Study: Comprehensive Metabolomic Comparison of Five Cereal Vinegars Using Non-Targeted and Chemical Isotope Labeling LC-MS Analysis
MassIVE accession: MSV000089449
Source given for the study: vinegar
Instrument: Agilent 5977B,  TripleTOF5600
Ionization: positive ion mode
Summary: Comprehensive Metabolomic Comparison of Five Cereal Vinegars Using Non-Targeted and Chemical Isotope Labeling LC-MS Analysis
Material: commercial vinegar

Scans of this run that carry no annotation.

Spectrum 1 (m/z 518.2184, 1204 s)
154.008:6 157.966:6 198.031:6 227.037:18 240.077:8 265.067:6 267.070:14 284.050:6 284.072:21 286.082:74 286.106:9 300.070:6 351.161:29 351.176:6 368.154:3 386.176:80 387.183:100 472.223:11

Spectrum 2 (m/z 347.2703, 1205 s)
67.056:7 81.069:7 105.074:8 109.101:20 122.090:17 135.090:7 139.114:7 149.105:14 155.103:9 177.120:8 185.113:14 188.064:12 209.112:9 275.197:26 293.210:18 311.214:11 329.254:31 347.268:100

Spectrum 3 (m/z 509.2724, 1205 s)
170.094:13 239.094:5 303.185:50 321.191:61 323.190:12 339.193:19 339.216:100 341.186:13 341.210:34 341.225:13 357.214:83 359.215:19 377.226:92

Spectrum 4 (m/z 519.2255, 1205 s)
217.120:5 225.063:12 265.022:7 267.064:8 281.056:23 283.111:6 287.087:10 321.152:5 331.157:6 333.156:12 349.136:7 351.162:80 367.139:7 367.187:13 369.178:66 387.184:100 388.189:15 519.223:82

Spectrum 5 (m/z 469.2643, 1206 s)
173.021:20 379.243:5 469.259:100

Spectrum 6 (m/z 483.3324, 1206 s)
70.064:9 81.068:13 109.067:15 109.102:24 163.151:18 178.131:14 262.224:43 279.215:24 279.236:24 280.223:100 280.244:56 297.239:12 298.237:73 298.251:67 316.245:6 316.265:6 333.258:19 368.131:27

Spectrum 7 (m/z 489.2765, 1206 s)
86.099:12 150.092:11 178.087:29 235.098:5 247.100:10 275.125:72 303.196:76 321.206:6 333.184:23 339.210:100 346.212:29 357.228:47 443.241:65 471.241:13 471.327:27

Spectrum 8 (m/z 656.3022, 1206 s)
217.131:4 366.175:9 366.188:4 398.197:6 412.193:6 509.216:9 509.234:16 509.255:5 638.305:2 656.308:100

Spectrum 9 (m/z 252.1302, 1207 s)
55.057:37 56.966:25 57.037:13 67.059:64 69.070:46 71.950:19 71.956:14 98.979:100 110.973:24 116.964:36 119.020:37 159.095:42 168.087:58 196.059:47 211.073:49 223.092:33 223.105:100 237.077:52

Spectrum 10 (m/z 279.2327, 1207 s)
57.071:2 65.041:3 93.033:4 121.028:10 149.023:100 201.046:11

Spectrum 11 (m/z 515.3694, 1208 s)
72.080:10 170.097:3 277.213:3 301.137:3 348.284:44 348.306:11 365.284:4 365.322:100 425.241:6 461.325:15 515.374:15

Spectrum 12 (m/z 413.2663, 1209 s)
83.051:15 175.083:22 267.036:27 301.129:58 301.145:10 331.165:41 367.180:37 395.290:100
